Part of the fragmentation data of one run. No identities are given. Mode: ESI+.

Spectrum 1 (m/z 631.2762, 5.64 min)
(631.2787, 46)
(536.2358, 17)
(510.2255, 18)
(508.2132, 31)
(506.2007, 18)
(454.1952, 12)
(452.1842, 13)
(401.1369, 9)
(377.1370, 10)
(368.1549, 9)
(367.1505, 37)
(366.1412, 17)
(365.1389, 100)
(359.1250, 11)
(349.1401, 14)
(348.1310, 10)
(347.1260, 55)
(330.1215, 9)
(329.1143, 16)
(303.1694, 16)
(181.1104, 11)
(180.1037, 74)

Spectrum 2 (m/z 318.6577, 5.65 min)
(259.0659, 4)
(258.0643, 14)
(242.0696, 21)
(241.0580, 4)
(240.0545, 22)
(224.0622, 4)
(222.0437, 5)
(206.0487, 4)
(204.0355, 6)
(196.0674, 3)
(181.1072, 14)
(180.1033, 100)
(166.0854, 2)
(138.0944, 7)
(124.0786, 6)
(120.0840, 3)

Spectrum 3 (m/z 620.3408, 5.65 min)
(618.3297, 12)
(617.3300, 17)
(539.9988, 6)
(484.2436, 4)
(395.2559, 3)
(328.1712, 10)
(327.1647, 31)
(326.1551, 14)
(325.1510, 33)
(317.1720, 4)
(316.1718, 25)
(315.1664, 97)
(314.1543, 32)
(313.1523, 74)
(303.1697, 4)
(230.0435, 19)
(203.0875, 19)
(202.0845, 100)
(180.1015, 14)
(148.0760, 12)
(148.0053, 4)
(146.0594, 6)

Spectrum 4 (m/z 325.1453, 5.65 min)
(319.1155, 8)
(304.1813, 6)
(301.0898, 5)
(262.9261, 5)
(250.9380, 6)
(243.1474, 7)
(242.0695, 21)
(240.0516, 6)
(240.0263, 7)
(224.0736, 6)
(215.0293, 5)
(206.0462, 6)
(204.0109, 6)
(191.1820, 7)
(181.1082, 14)
(180.1034, 100)
(150.0966, 5)
(146.8507, 5)
(138.0949, 13)
(134.0993, 7)
(125.0847, 10)
(124.0765, 5)

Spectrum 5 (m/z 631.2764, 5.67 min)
(631.2750, 33)
(536.2323, 39)
(535.2288, 11)
(510.2277, 22)
(509.2136, 10)
(508.2127, 32)
(464.2121, 11)
(455.2108, 8)
(401.1363, 18)
(377.1305, 13)
(367.1505, 38)
(366.1343, 19)
(365.1367, 100)
(359.1283, 13)
(349.1404, 26)
(348.1265, 15)
(347.1256, 72)
(329.1158, 26)
(303.1682, 10)
(254.0708, 9)
(180.1033, 82)
(138.0945, 10)

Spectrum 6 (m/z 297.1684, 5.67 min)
(271.1379, 18)
(250.9310, 6)
(211.1219, 7)
(181.1051, 12)
(180.1036, 100)
(179.0953, 12)
(168.1066, 12)
(167.0931, 11)
(166.0877, 75)
(164.0682, 11)
(138.0896, 7)
(136.0789, 11)
(127.0984, 7)
(126.0954, 26)
(125.0877, 10)
(124.0777, 16)
(121.1135, 5)
(120.0808, 6)
(110.0656, 8)
(109.0709, 8)
(108.0859, 8)
(107.0757, 5)

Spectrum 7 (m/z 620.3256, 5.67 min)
(620.3208, 23)
(618.3262, 17)
(617.3276, 13)
(540.0049, 11)
(520.2647, 5)
(484.2451, 6)
(477.9857, 5)
(395.2568, 8)
(328.1701, 5)
(327.1644, 24)
(326.1562, 15)
(325.1505, 45)
(316.1696, 16)
(315.1671, 75)
(314.1537, 34)
(313.1511, 81)
(230.0421, 50)
(203.0877, 14)
(202.0839, 100)
(180.1017, 9)
(148.0754, 14)
(148.0057, 9)

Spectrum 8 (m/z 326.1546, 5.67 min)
(251.1149, 9)
(242.0725, 8)
(241.0530, 8)
(228.0335, 7)
(224.0514, 6)
(214.1693, 5)
(210.1258, 6)
(206.0525, 6)
(201.1671, 5)
(200.0499, 6)
(191.1016, 7)
(182.9991, 6)
(181.1061, 23)
(180.1034, 100)
(151.0834, 6)
(138.0943, 8)
(134.9985, 6)
(130.0695, 5)
(107.0906, 7)
(100.1205, 7)
(93.0740, 5)
(85.0353, 6)

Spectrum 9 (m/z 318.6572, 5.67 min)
(303.1682, 3)
(295.1341, 3)
(259.0717, 3)
(258.0637, 19)
(243.0726, 3)
(242.0685, 22)
(240.0573, 19)
(224.0597, 4)
(222.0443, 7)
(214.0685, 3)
(206.0488, 6)
(204.0349, 7)
(196.0609, 3)
(181.1078, 13)
(180.1028, 100)
(178.0546, 2)
(162.0950, 2)
(138.0959, 3)
(136.1134, 2)
(125.0864, 3)
(124.0795, 7)
(120.0883, 4)

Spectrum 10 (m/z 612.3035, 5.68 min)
(508.2104, 12)
(498.2772, 10)
(490.2317, 12)
(481.2708, 8)
(480.2845, 8)
(462.2640, 11)
(454.2075, 6)
(337.2517, 8)
(326.1561, 8)
(325.1505, 69)
(315.1685, 9)
(314.1568, 7)
(313.1517, 100)
(305.1814, 6)
(304.1737, 15)
(303.1694, 73)
(224.0574, 6)
(206.0534, 6)
(202.0843, 19)
(180.1024, 55)
(166.0920, 6)
(147.0485, 6)

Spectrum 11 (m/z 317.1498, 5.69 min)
(285.0773, 3)
(259.1449, 3)
(259.0600, 3)
(258.0637, 14)
(242.0699, 15)
(241.0574, 8)
(240.0553, 22)
(224.0608, 6)
(222.0414, 10)
(221.0683, 3)
(206.0506, 4)
(204.0311, 7)
(182.1084, 4)
(181.1058, 11)
(180.1034, 100)
(179.1000, 3)
(152.9525, 3)
(133.1073, 3)
(125.0799, 3)
(124.0794, 7)
(121.0980, 6)
(112.9284, 2)

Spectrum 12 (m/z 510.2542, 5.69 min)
(510.2530, 100)
(414.2041, 6)
(413.1930, 9)
(412.1522, 4)
(395.1988, 6)
(371.8651, 4)
(367.1917, 6)
(365.1311, 7)
(347.1026, 5)
(333.2397, 4)
(327.1911, 6)
(303.1683, 13)
(299.1238, 4)
(294.2289, 5)
(291.1152, 4)
(259.1804, 5)
(254.1156, 5)
(251.1382, 5)
(181.1021, 4)
(180.1017, 45)
(117.0699, 4)
(110.0737, 4)

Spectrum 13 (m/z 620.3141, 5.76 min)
(620.3154, 30)
(617.3287, 11)
(540.0007, 39)
(538.2625, 6)
(521.2801, 8)
(520.2764, 15)
(503.2594, 7)
(502.2578, 25)
(485.2511, 8)
(484.2430, 42)
(477.9880, 15)
(396.2551, 12)
(395.2521, 20)
(327.1708, 8)
(325.1453, 9)
(315.1632, 10)
(313.1479, 18)
(282.0273, 8)
(230.0416, 100)
(202.0835, 29)
(150.0075, 7)
(148.0047, 15)

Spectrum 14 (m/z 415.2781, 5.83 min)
(415.2791, 100)
(413.2565, 14)
(413.2385, 13)
(358.2820, 13)
(357.2728, 32)
(219.1774, 14)
(215.1819, 18)
(211.1527, 13)
(189.1273, 14)
(187.1486, 17)
(175.1489, 15)
(161.1338, 27)
(159.1226, 18)
(149.1381, 28)
(147.1214, 41)
(135.1186, 28)
(133.1078, 16)
(121.1051, 19)
(119.0879, 17)
(107.0898, 22)
(105.0753, 15)
(93.0742, 17)

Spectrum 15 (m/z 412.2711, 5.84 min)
(358.2805, 24)
(357.2797, 100)
(339.2670, 11)
(321.2555, 12)
(247.1660, 16)
(235.1666, 14)
(225.1668, 14)
(221.1599, 17)
(219.1712, 15)
(215.1802, 12)
(211.1501, 12)
(209.0758, 12)
(195.1371, 14)
(193.1279, 11)
(189.1638, 12)
(189.1277, 12)
(165.1323, 13)
(147.1190, 16)
(135.1188, 24)
(121.1024, 13)
(119.0946, 12)
(95.0907, 16)

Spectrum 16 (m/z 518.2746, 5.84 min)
(516.3741, 5)
(495.2603, 9)
(468.2607, 11)
(467.2672, 53)
(465.2607, 6)
(450.2582, 29)
(449.2531, 79)
(447.2440, 13)
(433.2440, 7)
(432.2456, 29)
(431.2449, 100)
(429.2189, 4)
(415.2354, 6)
(414.2354, 11)
(413.2350, 58)
(395.2242, 15)
(336.8908, 4)
(255.1740, 4)
(179.1090, 5)
(125.0018, 4)
(119.0915, 5)
(109.1038, 5)

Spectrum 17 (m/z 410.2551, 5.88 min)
(401.2549, 14)
(392.7466, 10)
(392.2453, 13)
(374.2758, 12)
(373.2727, 32)
(357.2719, 14)
(356.2647, 31)
(355.2611, 90)
(338.2529, 7)
(337.2502, 37)
(319.2441, 11)
(310.2596, 33)
(309.2563, 100)
(259.1667, 7)
(245.1519, 13)
(215.1802, 15)
(213.1654, 13)
(201.1631, 12)
(199.1478, 8)
(159.1196, 8)
(149.1325, 11)
(145.1029, 22)

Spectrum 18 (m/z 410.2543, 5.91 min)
(392.7485, 11)
(376.3168, 29)
(374.2787, 33)
(373.2741, 40)
(370.8775, 14)
(357.2755, 16)
(356.2621, 20)
(355.2565, 75)
(337.2480, 19)
(327.2687, 13)
(310.2602, 43)
(309.2553, 100)
(277.2156, 15)
(247.1631, 14)
(227.1445, 11)
(201.1659, 18)
(189.1627, 15)
(187.1494, 12)
(163.1515, 16)
(159.1178, 11)
(147.1196, 14)
(145.1039, 31)

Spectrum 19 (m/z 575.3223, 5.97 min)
(559.2778, 2)
(412.2574, 5)
(320.1898, 4)
(319.1820, 24)
(300.1780, 5)
(299.1751, 41)
(272.1836, 25)
(271.1810, 100)
(271.0986, 2)
(230.1605, 3)
(229.1561, 10)
(213.1513, 2)
(206.1015, 10)
(177.0530, 2)
(174.1161, 3)
(172.1201, 11)
(158.0994, 6)
(142.9386, 4)
(124.1153, 6)
(117.0776, 3)
(116.0755, 8)
(105.0754, 3)

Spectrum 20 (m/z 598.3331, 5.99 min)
(462.2644, 3)
(438.1971, 2)
(437.1870, 4)
(357.2646, 3)
(356.2668, 8)
(355.2609, 34)
(337.2516, 8)
(303.1657, 2)
(247.1641, 3)
(245.1550, 5)
(227.1720, 3)
(213.1703, 3)
(209.1379, 2)
(209.0635, 9)
(208.0611, 81)
(191.0535, 8)
(190.0506, 60)
(181.1032, 3)
(180.1006, 7)
(163.0588, 10)
(162.0566, 100)
(145.1049, 3)

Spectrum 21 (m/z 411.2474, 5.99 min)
(411.2479, 100)
(355.2620, 11)
(325.2579, 6)
(319.1921, 6)
(299.1989, 7)
(282.0279, 6)
(236.0742, 10)
(227.1405, 8)
(215.1492, 7)
(211.1453, 12)
(203.0595, 6)
(201.1613, 8)
(191.0296, 8)
(175.1542, 8)
(159.1194, 9)
(144.0919, 8)
(123.1250, 6)
(119.0900, 11)
(109.1070, 9)
(107.0919, 9)
(95.0877, 15)
(93.0748, 14)

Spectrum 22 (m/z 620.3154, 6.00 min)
(620.3163, 48)
(540.0031, 9)
(538.2734, 2)
(520.2699, 3)
(502.2579, 4)
(484.2530, 5)
(477.9838, 4)
(455.9896, 2)
(437.1911, 6)
(431.2811, 4)
(414.2738, 3)
(413.2647, 30)
(413.1949, 2)
(395.2444, 3)
(355.2599, 5)
(351.9527, 2)
(231.0470, 10)
(230.0433, 100)
(208.0612, 3)
(148.0043, 4)

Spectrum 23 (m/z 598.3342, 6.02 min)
(463.2784, 10)
(462.2637, 16)
(437.1824, 9)
(356.2617, 11)
(355.2609, 52)
(337.2476, 17)
(319.2429, 10)
(227.1419, 7)
(210.0692, 5)
(209.1322, 6)
(209.0620, 8)
(208.0604, 100)
(191.0532, 7)
(190.0518, 59)
(180.1000, 26)
(163.0581, 5)
(162.0564, 76)
(159.1205, 6)
(147.0673, 5)
(146.0629, 30)
(126.0923, 6)
(126.0223, 5)

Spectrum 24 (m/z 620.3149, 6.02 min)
(620.3207, 42)
(558.0127, 5)
(540.0069, 11)
(522.2656, 3)
(520.2629, 4)
(502.2625, 4)
(485.2505, 5)
(484.2478, 5)
(477.9903, 6)
(455.9833, 5)
(438.1985, 3)
(437.2004, 7)
(415.9750, 3)
(414.2696, 8)
(413.2641, 23)
(395.2460, 3)
(393.9738, 3)
(315.1652, 4)
(231.0459, 14)
(230.0427, 100)
(207.0630, 3)
(148.0078, 5)

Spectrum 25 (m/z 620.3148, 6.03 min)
(620.3173, 28)
(540.0061, 7)
(484.2395, 4)
(477.9886, 3)
(455.9875, 2)
(437.1891, 2)
(431.2782, 3)
(414.2678, 6)
(413.2646, 22)
(355.2613, 4)
(248.0512, 2)
(231.0476, 10)
(230.0424, 100)
(208.0620, 3)
(148.0058, 3)

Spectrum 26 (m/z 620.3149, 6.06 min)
(620.3174, 25)
(558.0143, 2)
(540.0071, 6)
(502.2610, 2)
(477.9837, 2)
(431.2715, 3)
(414.2690, 5)
(413.2625, 21)
(393.9677, 2)
(355.2618, 2)
(231.0452, 10)
(230.0417, 100)
(208.0614, 3)
(162.0580, 2)
(148.0052, 4)

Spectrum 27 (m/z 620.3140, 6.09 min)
(618.4191, 6)
(617.3375, 6)
(558.0190, 11)
(541.0087, 8)
(540.0030, 19)
(538.2847, 6)
(503.2602, 5)
(502.2552, 5)
(478.9591, 5)
(477.9945, 15)
(476.0033, 6)
(455.9909, 12)
(413.2710, 15)
(395.2493, 9)
(328.1558, 6)
(288.9651, 5)
(231.0507, 13)
(230.0420, 100)
(217.1129, 5)
(188.0086, 7)
(148.0068, 17)
(139.1183, 6)

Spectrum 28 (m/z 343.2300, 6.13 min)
(335.1857, 56)
(325.2144, 35)
(285.1501, 25)
(279.2341, 32)
(277.0966, 21)
(257.8797, 19)
(255.1703, 19)
(247.0791, 59)
(245.1439, 24)
(243.2071, 37)
(231.0884, 56)
(217.0732, 19)
(199.0652, 20)
(197.0368, 19)
(195.1393, 20)
(181.0506, 100)
(147.1226, 18)
(139.0418, 18)
(111.0773, 18)
(107.0543, 53)
(95.0892, 28)
(93.0738, 20)

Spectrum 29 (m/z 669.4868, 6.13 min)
(669.4878, 100)
(667.4638, 2)
(667.3807, 4)
(648.3423, 2)
(622.0263, 6)
(520.7192, 2)
(510.2458, 2)
(445.1351, 3)
(413.7978, 2)
(357.2255, 3)
(332.9575, 2)
(312.2562, 2)
(295.0865, 2)
(291.2006, 2)
(281.2371, 4)
(217.1237, 3)
(171.1020, 2)
(161.0459, 2)
(154.0866, 2)
(114.0795, 2)
(85.0692, 2)

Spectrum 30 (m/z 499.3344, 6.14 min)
(499.3353, 100)
(497.3603, 12)
(497.3233, 15)
(479.2853, 8)
(459.3327, 7)
(453.1946, 9)
(438.2048, 7)
(437.1913, 9)
(406.8411, 6)
(330.9674, 7)
(270.0698, 6)
(262.1144, 7)
(255.2117, 6)
(245.2025, 8)
(227.1451, 8)
(203.1725, 8)
(195.0066, 13)
(192.9398, 6)
(185.1431, 8)
(163.1498, 7)
(139.1130, 6)
(81.0773, 10)

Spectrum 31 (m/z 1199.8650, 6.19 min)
(810.5801, 2)
(809.5764, 15)
(808.5737, 58)
(807.5706, 100)
(608.9186, 5)
(608.4178, 6)
(434.2926, 3)
(433.2890, 11)
(417.2859, 3)
(416.2816, 19)
(415.2786, 76)

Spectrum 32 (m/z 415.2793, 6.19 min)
(415.2787, 100)
(413.2348, 5)
(396.2234, 4)
(395.2214, 4)
(358.2856, 3)
(357.2756, 8)
(247.1669, 6)
(215.1760, 4)
(207.1404, 3)
(201.1665, 4)
(177.1281, 3)
(175.1478, 3)
(161.1334, 4)
(159.1181, 7)
(147.1195, 6)
(136.1213, 4)
(135.1210, 4)
(133.1039, 6)
(109.1064, 3)
(107.0904, 7)
(105.0732, 3)
(91.0582, 3)

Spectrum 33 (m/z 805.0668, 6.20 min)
(609.9218, 4)
(609.4207, 12)
(608.9186, 28)
(608.4164, 33)
(434.2923, 3)
(433.2890, 17)
(416.2825, 17)
(415.2787, 100)
(410.3235, 5)
(375.2861, 3)
(358.2796, 3)
(357.2763, 12)

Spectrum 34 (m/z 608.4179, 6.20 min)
(608.4196, 7)
(467.2635, 7)
(449.2558, 8)
(431.2473, 2)
(421.2789, 2)
(412.2701, 3)
(359.2812, 2)
(358.2800, 24)
(357.2758, 100)
(339.2665, 6)
(321.2574, 2)

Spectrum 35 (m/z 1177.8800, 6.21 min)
(787.5976, 10)
(786.5954, 42)
(785.5916, 76)
(768.5818, 4)
(767.5814, 9)
(393.2991, 6)
(376.2909, 14)
(375.2873, 48)
(359.2844, 3)
(358.2805, 25)
(357.2768, 100)
(339.2660, 3)

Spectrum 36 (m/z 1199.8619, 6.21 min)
(810.5800, 2)
(809.5792, 13)
(808.5750, 49)
(807.5717, 91)
(608.4205, 2)
(434.2929, 6)
(433.2907, 18)
(417.2863, 4)
(416.2827, 25)
(415.2795, 100)
(413.2650, 4)

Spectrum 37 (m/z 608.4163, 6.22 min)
(608.4199, 5)
(467.2654, 5)
(449.2548, 8)
(447.2407, 2)
(431.2470, 2)
(412.2730, 4)
(359.2807, 5)
(358.2795, 24)
(357.2775, 100)
(339.2650, 5)

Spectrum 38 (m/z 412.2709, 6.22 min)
(359.2859, 6)
(358.2805, 30)
(357.2771, 100)
(340.2705, 4)
(339.2655, 7)
(321.2522, 4)
(275.2009, 5)
(261.1843, 6)
(247.1701, 7)
(243.2139, 5)
(229.1952, 4)
(221.1554, 7)
(215.1805, 9)
(207.1373, 3)
(201.1659, 6)
(195.1383, 6)
(181.1196, 3)
(175.1501, 7)
(161.1328, 4)
(149.1354, 4)
(135.1205, 8)
(109.1074, 3)

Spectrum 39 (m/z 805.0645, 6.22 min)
(608.9196, 5)
(608.4167, 5)
(434.2947, 4)
(433.2903, 19)
(416.2829, 17)
(415.2797, 100)
(414.2699, 9)
(413.2643, 31)
(410.3216, 4)
(375.2885, 2)
(358.2802, 2)
(357.2768, 10)

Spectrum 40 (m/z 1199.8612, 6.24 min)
(809.5757, 8)
(808.5784, 32)
(807.5743, 56)
(806.5584, 6)
(805.5572, 14)
(805.4647, 2)
(434.2901, 4)
(433.2895, 12)
(419.1791, 4)
(417.2791, 3)
(416.2844, 18)
(415.2802, 74)
(414.2678, 28)
(413.2643, 100)

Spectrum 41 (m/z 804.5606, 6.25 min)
(433.2904, 4)
(416.2834, 4)
(415.2794, 27)
(414.2677, 22)
(413.2643, 100)
(410.3224, 2)
(408.3097, 3)
(357.2788, 4)

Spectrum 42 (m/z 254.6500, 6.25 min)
(247.0838, 22)
(245.1052, 35)
(243.0923, 22)
(241.1948, 22)
(231.0918, 32)
(217.0760, 100)
(215.0598, 28)
(207.0547, 36)
(203.0583, 55)
(199.0630, 50)
(193.0408, 39)
(189.0455, 40)
(181.0542, 22)
(171.0314, 23)
(161.1340, 25)
(159.1198, 32)
(157.1024, 24)
(147.1185, 46)
(145.1044, 28)
(133.1048, 59)
(121.1037, 35)
(107.0883, 33)

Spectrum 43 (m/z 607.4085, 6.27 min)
(605.3320, 5)
(599.4117, 4)
(561.1974, 4)
(466.2417, 5)
(465.2595, 6)
(449.2598, 8)
(447.2373, 8)
(412.2538, 4)
(411.7593, 4)
(411.2771, 4)
(410.2564, 12)
(359.2792, 4)
(358.2822, 25)
(357.2765, 100)
(355.2528, 4)
(340.2694, 4)
(339.2636, 9)
(275.1917, 5)
(243.2170, 6)
(203.1773, 4)
(173.1211, 5)
(161.1364, 5)

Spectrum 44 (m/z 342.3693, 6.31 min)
(342.3712, 100)
(319.0752, 4)
(306.9289, 5)
(274.9224, 5)
(266.0439, 5)
(253.1856, 8)
(213.1605, 5)
(202.2174, 26)
(202.0138, 5)
(186.2241, 39)
(186.0961, 4)
(184.2074, 14)
(179.0706, 5)
(175.1511, 4)
(173.1237, 4)
(163.1529, 4)
(159.1163, 4)
(149.0109, 4)
(147.0055, 5)
(146.0662, 8)
(123.0790, 7)
(91.0589, 4)

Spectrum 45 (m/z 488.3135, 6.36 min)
(488.3143, 100)
(467.2707, 7)
(449.2462, 5)
(445.1953, 5)
(439.2818, 5)
(407.1692, 5)
(394.9492, 5)
(393.1596, 5)
(237.1471, 5)
(214.1111, 5)
(207.0195, 4)
(203.1709, 5)
(203.0154, 5)
(187.0817, 5)
(184.0741, 8)
(165.0985, 5)
(148.0071, 5)
(145.1045, 5)
(140.0329, 5)
(119.0904, 6)
(105.0775, 5)
(104.1104, 10)

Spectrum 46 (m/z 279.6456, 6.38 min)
(246.9898, 5)
(240.1010, 5)
(228.9790, 17)
(216.9786, 35)
(210.9683, 8)
(198.9691, 11)
(190.9642, 13)
(185.0781, 5)
(184.0744, 100)
(180.9586, 5)
(172.9527, 8)
(167.0233, 7)
(163.0185, 7)
(162.9480, 9)
(154.9417, 5)
(149.0147, 18)
(136.9330, 8)
(131.0038, 8)
(125.0036, 16)
(112.9939, 9)
(104.1110, 26)
(86.1010, 7)

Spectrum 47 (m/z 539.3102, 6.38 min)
(539.3151, 5)
(509.7731, 2)
(502.3299, 7)
(484.2478, 9)
(483.2460, 100)
(473.1968, 4)
(337.2713, 9)
(240.1010, 2)
(184.0739, 2)
(146.9836, 5)
(104.1110, 59)
(86.1021, 2)

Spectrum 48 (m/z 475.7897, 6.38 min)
(473.2039, 24)
(468.2687, 20)
(467.2650, 35)
(455.1789, 11)
(450.2661, 24)
(449.2545, 55)
(447.2394, 33)
(432.2474, 33)
(431.2419, 35)
(429.2249, 26)
(415.2726, 19)
(413.2383, 34)
(377.2597, 12)
(337.2701, 57)
(337.2045, 45)
(337.1630, 14)
(280.1508, 31)
(240.0999, 61)
(184.0723, 100)
(131.0848, 15)
(105.1175, 11)
(104.1098, 40)

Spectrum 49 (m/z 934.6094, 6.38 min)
(544.3217, 4)
(543.3242, 32)
(542.3201, 100)
(542.2180, 3)
(521.3430, 3)
(520.3318, 7)
(484.2501, 3)
(483.2443, 8)
(184.0782, 3)
(104.1105, 24)

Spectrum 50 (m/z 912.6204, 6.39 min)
(544.3223, 3)
(543.3253, 12)
(542.3214, 35)
(522.3410, 9)
(521.3401, 32)
(520.3381, 100)
(502.3258, 4)
(497.3092, 2)
(484.2470, 3)
(483.2488, 6)
(437.1948, 2)
(184.0740, 10)
(146.9892, 2)
(104.1119, 25)

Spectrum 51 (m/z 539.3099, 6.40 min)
(537.3330, 2)
(537.2134, 2)
(502.3346, 3)
(502.2486, 2)
(484.2449, 7)
(483.2454, 100)
(473.1940, 2)
(431.2344, 2)
(337.2770, 8)
(326.2382, 2)
(295.1153, 2)
(184.0683, 2)
(146.9846, 8)
(104.1117, 63)
(86.1009, 3)

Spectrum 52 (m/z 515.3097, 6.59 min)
(515.3077, 2)
(479.3272, 3)
(478.3314, 7)
(460.2499, 6)
(459.2467, 100)
(313.2688, 7)
(184.0728, 4)
(146.9828, 7)
(104.1114, 56)
(86.1013, 4)

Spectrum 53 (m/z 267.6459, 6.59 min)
(258.0409, 7)
(228.9788, 23)
(216.9793, 52)
(198.9680, 22)
(192.9609, 5)
(190.9628, 22)
(185.0783, 10)
(184.0743, 100)
(180.9614, 8)
(172.9525, 17)
(167.0251, 9)
(163.0219, 9)
(162.9462, 9)
(149.0165, 17)
(136.9354, 18)
(131.0011, 7)
(125.0029, 21)
(112.9926, 7)
(107.0899, 7)
(105.1143, 7)
(104.1105, 35)
(86.1008, 9)

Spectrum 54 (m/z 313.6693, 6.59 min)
(273.0090, 10)
(268.9519, 6)
(258.0360, 7)
(246.9890, 9)
(244.0254, 12)
(240.8994, 8)
(240.1023, 25)
(229.9893, 6)
(228.9792, 21)
(216.9843, 14)
(200.0323, 6)
(190.9633, 13)
(184.0733, 100)
(180.9593, 7)
(178.0475, 7)
(164.9520, 6)
(154.9451, 10)
(149.0165, 15)
(131.0050, 11)
(112.9963, 12)
(104.1096, 17)
(86.0987, 8)

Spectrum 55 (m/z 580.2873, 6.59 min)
(535.3023, 8)
(534.2839, 11)
(482.7335, 6)
(478.2522, 17)
(475.2081, 6)
(464.2853, 8)
(437.1942, 15)
(420.1940, 7)
(388.8903, 6)
(364.9031, 6)
(355.2581, 8)
(343.1567, 6)
(258.0404, 6)
(255.0020, 7)
(216.9797, 21)
(184.0740, 7)
(165.1256, 6)
(163.1509, 8)
(146.0656, 23)
(129.1059, 9)
(119.0888, 6)
(104.1116, 100)

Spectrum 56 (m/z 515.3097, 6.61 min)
(513.3157, 6)
(478.3219, 5)
(467.2645, 4)
(463.2587, 3)
(460.2608, 4)
(459.2483, 100)
(449.2616, 3)
(416.1319, 3)
(400.3281, 3)
(313.2693, 4)
(289.9818, 3)
(277.1667, 3)
(258.0452, 3)
(254.9969, 3)
(184.0762, 5)
(157.0513, 3)
(150.0935, 3)
(146.9830, 7)
(126.0212, 3)
(104.1121, 59)
(86.1011, 6)
(84.0893, 3)

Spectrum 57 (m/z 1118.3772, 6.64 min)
(646.0119, 4)
(645.0110, 15)
(644.0112, 100)
(643.9073, 3)
(522.3516, 2)
(518.3151, 2)
(498.3645, 10)
(497.3574, 25)
(495.3668, 2)

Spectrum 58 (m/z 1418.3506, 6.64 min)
(1363.8954, 5)
(1260.4398, 5)
(1195.0940, 6)
(1184.5957, 5)
(1178.4133, 5)
(1174.0105, 7)
(946.0081, 6)
(945.0024, 28)
(943.9893, 81)
(943.8421, 6)
(939.2979, 7)
(499.3672, 9)
(498.3609, 34)
(497.3633, 100)
(496.3380, 9)
(105.1166, 6)

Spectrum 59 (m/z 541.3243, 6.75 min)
(539.3169, 10)
(505.3441, 2)
(504.3311, 5)
(504.2736, 3)
(498.3504, 4)
(486.2566, 6)
(485.2597, 100)
(475.2102, 2)
(340.2946, 4)
(318.1660, 2)
(253.1345, 2)
(240.1051, 3)
(222.1586, 2)
(216.9805, 2)
(165.0012, 2)
(146.9840, 10)
(105.1130, 6)
(105.0794, 2)
(104.1109, 56)
(86.1025, 4)

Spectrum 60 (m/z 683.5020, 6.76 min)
(683.5056, 100)
(640.1768, 7)
(608.2328, 4)
(583.2886, 5)
(571.7673, 5)
(522.3679, 5)
(490.0607, 8)
(485.2468, 5)
(456.2357, 5)
(425.2311, 6)
(393.2495, 14)
(391.2416, 4)
(352.2487, 6)
(336.2183, 4)
(321.1855, 5)
(264.0829, 6)
(263.2197, 4)
(224.0724, 5)
(177.1143, 4)
(159.1244, 5)
(104.1127, 8)
(97.1022, 6)

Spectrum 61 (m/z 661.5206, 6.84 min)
(406.2190, 6)
(393.2631, 8)
(351.3936, 6)
(317.1524, 6)
(297.2402, 24)
(280.2358, 29)
(279.2319, 100)
(261.2217, 39)
(258.1816, 6)
(229.1938, 6)
(219.0475, 6)
(206.0177, 6)
(191.1761, 6)
(179.1454, 15)
(177.1291, 8)
(175.1455, 8)
(173.1206, 9)
(161.1368, 8)
(139.1146, 8)
(123.1201, 14)
(121.1059, 8)
(109.1077, 21)

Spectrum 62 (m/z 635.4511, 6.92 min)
(536.2394, 2)
(378.2305, 5)
(356.2140, 27)
(355.2142, 100)
(353.2050, 3)
(341.1922, 3)
(339.2094, 4)
(338.2070, 12)
(337.2023, 69)
(165.0938, 3)

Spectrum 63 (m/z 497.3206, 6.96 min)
(497.3223, 100)
(495.2977, 6)
(385.2007, 7)
(356.2636, 6)
(345.1982, 5)
(333.1753, 6)
(319.1450, 6)
(299.1508, 7)
(275.1308, 5)
(273.2627, 5)
(241.0536, 5)
(229.1923, 5)
(208.0611, 5)
(202.1701, 5)
(198.9705, 8)
(185.0750, 13)
(184.0713, 19)
(179.1117, 7)
(122.0574, 6)
(105.0714, 6)
(104.1094, 23)
(85.0870, 5)

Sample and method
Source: Mus musculus
MS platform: maXis 4G
Study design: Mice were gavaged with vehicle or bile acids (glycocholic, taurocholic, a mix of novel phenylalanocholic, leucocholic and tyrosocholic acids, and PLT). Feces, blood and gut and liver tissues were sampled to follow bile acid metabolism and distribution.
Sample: time: time point 2; extract: methanol-water (7:3); material: feces; treatment: vehicle
Study: Bile acids gavage experiment
MassIVE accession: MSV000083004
